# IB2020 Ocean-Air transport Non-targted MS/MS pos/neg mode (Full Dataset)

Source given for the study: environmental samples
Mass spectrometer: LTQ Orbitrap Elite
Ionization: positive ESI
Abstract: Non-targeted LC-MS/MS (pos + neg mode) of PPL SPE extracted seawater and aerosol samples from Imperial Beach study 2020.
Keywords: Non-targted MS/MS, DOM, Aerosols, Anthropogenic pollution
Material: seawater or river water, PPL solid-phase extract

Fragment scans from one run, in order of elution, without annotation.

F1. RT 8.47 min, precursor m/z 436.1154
|Peak m/z|rel_int|
|:---|:---|
|286.0257|100|
|318.0514|30|
|390.0730|23|
|332.0681|18|
|436.1144|16|
|418.2979|15|
|139.0494|10|
|330.0532|8|
|362.0789|7|
|404.2415|7|
|431.9979|6|
|187.1122|5|
|304.1779|5|
|115.0756|4|
|404.1953|4|
|311.1761|4|
|346.0844|4|
|123.0555|3|
|125.0963|3|

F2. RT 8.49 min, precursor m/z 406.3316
|Peak m/z|rel_int|
|:---|:---|
|212.2362|100|

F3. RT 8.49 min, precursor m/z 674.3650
|Peak m/z|rel_int|
|:---|:---|
|194.1168|100|
|148.0751|33|
|475.2415|33|
|292.1532|28|
|222.1119|17|
|260.1271|14|
|549.2780|12|
|196.1326|11|
|117.0539|10|
|457.2307|8|
|240.1222|8|
|208.0963|7|
|321.2158|7|
|180.1012|6|
|424.1927|5|
|232.1326|5|
|347.1961|4|
|350.1591|4|
|319.2014|4|
|126.0912|4|
|139.1117|3|
|89.0595|3|
|274.1438|3|
|443.2166|3|
|166.0860|3|
|171.1384|3|

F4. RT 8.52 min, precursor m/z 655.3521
|Peak m/z|rel_int|
|:---|:---|
|349.1568|100|
|224.0732|63|
|307.1465|24|
|182.0627|10|
|655.3513|7|

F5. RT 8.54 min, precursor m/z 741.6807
|Peak m/z|rel_int|
|:---|:---|
|214.2518|100|
|215.2552|47|
|429.3144|29|
|428.3109|22|
|373.1733|12|
|216.2588|10|
|447.3227|5|
|446.3229|3|

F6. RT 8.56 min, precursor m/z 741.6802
|Peak m/z|rel_int|
|:---|:---|
|214.2519|100|
|215.2553|49|
|373.1736|25|
|216.2590|10|
|429.3151|9|
|428.3114|7|

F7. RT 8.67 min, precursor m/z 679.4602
|Peak m/z|rel_int|
|:---|:---|
|679.4572|100|

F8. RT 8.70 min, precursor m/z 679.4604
|Peak m/z|rel_int|
|:---|:---|
|679.4572|100|

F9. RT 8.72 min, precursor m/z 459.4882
|Peak m/z|rel_int|
|:---|:---|
|312.2513|100|
|154.8778|23|
|183.8686|22|
|359.6917|22|
|88.0558|21|
|376.3685|21|
|193.9041|21|
|241.9666|21|
|117.1047|20|
|210.2040|20|
|117.9186|20|
|426.5128|20|
|82.0891|19|
|61.0283|19|
|127.9628|19|

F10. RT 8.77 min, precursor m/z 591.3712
|Peak m/z|rel_int|
|:---|:---|
|591.3712|100|
|591.4862|3|

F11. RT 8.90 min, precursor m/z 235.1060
|Peak m/z|rel_int|
|:---|:---|
|235.1057|100|
|151.0384|44|
|111.0530|17|
|161.1319|4|
|207.1373|3|
|175.1474|3|
|203.1423|3|
|179.1060|2|
|217.1213|2|
|175.1110|1|
|217.1579|1|

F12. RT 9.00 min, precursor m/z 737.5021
|Peak m/z|rel_int|
|:---|:---|
|737.4995|100|

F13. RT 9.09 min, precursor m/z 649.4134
|Peak m/z|rel_int|
|:---|:---|
|649.4109|100|
|460.3973|1|

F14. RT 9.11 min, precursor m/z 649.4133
|Peak m/z|rel_int|
|:---|:---|
|649.4109|100|

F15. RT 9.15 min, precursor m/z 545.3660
|Peak m/z|rel_int|
|:---|:---|
|545.3633|100|
|503.3157|1|

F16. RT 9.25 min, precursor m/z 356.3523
|Peak m/z|rel_int|
|:---|:---|
|356.3512|100|
|338.3408|1|
|106.0857|1|

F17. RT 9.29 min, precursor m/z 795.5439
|Peak m/z|rel_int|
|:---|:---|
|795.5401|100|
|795.7230|3|

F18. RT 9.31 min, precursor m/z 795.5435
|Peak m/z|rel_int|
|:---|:---|
|795.5400|100|

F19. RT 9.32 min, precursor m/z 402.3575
|Peak m/z|rel_int|
|:---|:---|
|283.2618|100|
|402.3553|11|

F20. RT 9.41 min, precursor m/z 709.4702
|Peak m/z|rel_int|
|:---|:---|
|709.4667|100|
|707.4512|3|

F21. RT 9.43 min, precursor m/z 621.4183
|Peak m/z|rel_int|
|:---|:---|
|621.4179|100|
|620.3663|40|

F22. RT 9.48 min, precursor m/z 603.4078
|Peak m/z|rel_int|
|:---|:---|
|603.4047|100|
|561.3569|1|

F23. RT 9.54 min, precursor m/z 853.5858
|Peak m/z|rel_int|
|:---|:---|
|853.5812|100|
|853.7189|4|
|853.7855|4|

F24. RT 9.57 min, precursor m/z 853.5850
|Peak m/z|rel_int|
|:---|:---|
|853.5807|100|
|853.7852|3|
|853.7201|3|

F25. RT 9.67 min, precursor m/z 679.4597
|Peak m/z|rel_int|
|:---|:---|
|679.4620|100|
|677.4050|7|

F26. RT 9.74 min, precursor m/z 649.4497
|Peak m/z|rel_int|
|:---|:---|
|649.4465|100|
|649.5820|3|

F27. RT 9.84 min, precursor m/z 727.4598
|Peak m/z|rel_int|
|:---|:---|
|727.4564|100|
|727.6171|3|

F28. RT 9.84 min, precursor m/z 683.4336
|Peak m/z|rel_int|
|:---|:---|
|683.4304|100|

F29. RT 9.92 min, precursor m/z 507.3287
|Peak m/z|rel_int|
|:---|:---|
|507.3270|100|

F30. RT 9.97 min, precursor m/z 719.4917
|Peak m/z|rel_int|
|:---|:---|
|719.4887|100|
|677.4426|1|

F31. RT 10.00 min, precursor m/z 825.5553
|Peak m/z|rel_int|
|:---|:---|
|825.5505|100|
|825.7438|3|

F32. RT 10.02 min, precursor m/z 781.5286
|Peak m/z|rel_int|
|:---|:---|
|781.5252|100|
|781.7040|4|
|781.6486|4|

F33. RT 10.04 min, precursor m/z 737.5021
|Peak m/z|rel_int|
|:---|:---|
|737.4991|100|
|737.6624|3|
|737.6155|3|

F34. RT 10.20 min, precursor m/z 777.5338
|Peak m/z|rel_int|
|:---|:---|
|777.5294|100|
|736.4775|1|

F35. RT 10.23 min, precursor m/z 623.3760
|Peak m/z|rel_int|
|:---|:---|
|623.3731|100|
|622.4459|12|

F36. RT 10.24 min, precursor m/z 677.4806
|Peak m/z|rel_int|
|:---|:---|
|677.4778|100|
|677.6209|3|

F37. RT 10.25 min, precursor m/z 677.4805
|Peak m/z|rel_int|
|:---|:---|
|677.4783|100|
|677.5774|4|
|677.6224|3|

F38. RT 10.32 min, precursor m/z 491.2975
|Peak m/z|rel_int|
|:---|:---|
|491.2954|100|
|365.1565|1|

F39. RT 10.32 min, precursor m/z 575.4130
|Peak m/z|rel_int|
|:---|:---|
|575.4097|100|
|574.3643|1|

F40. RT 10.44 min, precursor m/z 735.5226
|Peak m/z|rel_int|
|:---|:---|
|735.5193|100|
|735.6326|3|
|735.6811|3|

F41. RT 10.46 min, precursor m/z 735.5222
|Peak m/z|rel_int|
|:---|:---|
|735.5192|100|

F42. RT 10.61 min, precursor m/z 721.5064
|Peak m/z|rel_int|
|:---|:---|
|721.5037|100|
|721.6625|3|

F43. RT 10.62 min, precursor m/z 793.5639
|Peak m/z|rel_int|
|:---|:---|
|793.5602|100|
|793.7436|3|

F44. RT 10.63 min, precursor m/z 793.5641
|Peak m/z|rel_int|
|:---|:---|
|793.5604|100|

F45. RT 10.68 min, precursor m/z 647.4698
|Peak m/z|rel_int|
|:---|:---|
|647.4673|100|
|647.6021|3|
|647.5590|3|

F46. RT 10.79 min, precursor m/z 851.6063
|Peak m/z|rel_int|
|:---|:---|
|851.6028|100|
|851.8064|3|

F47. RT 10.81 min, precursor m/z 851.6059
|Peak m/z|rel_int|
|:---|:---|
|851.6023|100|
|851.8062|3|
|851.7421|3|

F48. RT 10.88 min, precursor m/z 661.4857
|Peak m/z|rel_int|
|:---|:---|
|661.4828|100|
|661.6219|3|
|661.5778|3|

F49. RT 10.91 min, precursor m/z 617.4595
|Peak m/z|rel_int|
|:---|:---|
|617.4572|100|
|617.5827|3|
|617.5423|3|

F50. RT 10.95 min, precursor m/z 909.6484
|Peak m/z|rel_int|
|:---|:---|
|909.6433|100|
|909.7961|4|
|909.8688|3|

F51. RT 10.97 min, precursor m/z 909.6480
|Peak m/z|rel_int|
|:---|:---|
|909.6437|100|
|909.7977|3|
|909.8690|3|
